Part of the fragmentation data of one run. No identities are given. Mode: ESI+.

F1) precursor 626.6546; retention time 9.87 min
dominant [>50%] | 623.0323 624.0341
minor [5-20%] | 190.9023 477.9895 540.0058 541.0073 542.0051 559.0159 560.0259 625.0380

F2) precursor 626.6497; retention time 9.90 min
dominant [>50%] | 623.0317 624.0343
minor [5-20%] | 190.9014 541.0110 542.0117 559.0194 625.0380
trace [<5%] | 290.9305 394.9708 477.9928

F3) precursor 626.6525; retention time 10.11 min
dominant [>50%] | 623.0320 624.0330
minor [5-20%] | 190.8990 477.9885 478.9893 540.0056 541.0070 559.0208 625.0394
trace [<5%] | 542.0085

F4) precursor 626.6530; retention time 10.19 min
dominant [>50%] | 623.0326 624.0346
minor [5-20%] | 190.9018 541.0068 542.0065 622.0280 625.0375
trace [<5%] | 477.0003 540.0100 559.0162

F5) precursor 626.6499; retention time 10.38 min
dominant [>50%] | 623.0325 624.0343
minor [5-20%] | 190.9013 476.9969 477.9959 541.0121 559.0154 622.0257 625.0357
trace [<5%] | 540.0068

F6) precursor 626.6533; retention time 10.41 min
dominant [>50%] | 623.0318 624.0341
minor [5-20%] | 190.9007 476.9961 541.0057 542.0100 559.0188 622.0333 625.0367
trace [<5%] | 394.9742

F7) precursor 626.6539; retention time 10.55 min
dominant [>50%] | 623.0328 624.0335
minor [5-20%] | 190.9023 541.0117 559.0221 625.0376
trace [<5%] | 478.9910 540.0117 542.0137 622.0363

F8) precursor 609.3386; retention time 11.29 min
dominant [>50%] | 609.3419
minor [5-20%] | 158.9616 216.9238

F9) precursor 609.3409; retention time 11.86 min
dominant [>50%] | 609.3398
minor [5-20%] | 90.9770 158.9641 607.3209
trace [<5%] | 132.9889 226.9525

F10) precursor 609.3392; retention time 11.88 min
dominant [>50%] | 609.3394
minor [5-20%] | 90.9756 132.9854 158.9599 226.9542

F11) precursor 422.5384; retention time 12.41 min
dominant [>50%] | 131.0001 149.0118
minor [5-20%] | 98.9751 167.0227 393.9709 415.9786

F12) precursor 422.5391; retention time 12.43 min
dominant [>50%] | 131.0012 149.0125
major [20-50%] | 167.0211
minor [5-20%] | 100.9905 112.9910 131.9992 164.9843 236.8727 291.9331 331.9499

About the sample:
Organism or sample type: Mus musculus
Instrument: maXis
Study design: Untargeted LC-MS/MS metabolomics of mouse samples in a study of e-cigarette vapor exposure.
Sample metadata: extract: methanol; method: C18 reversed-phase UHPLC, positive mode, maXis Impact
Dataset: SEED - - E-cig
Tags: E-cig vapor, mouse, untargeted, metabolome
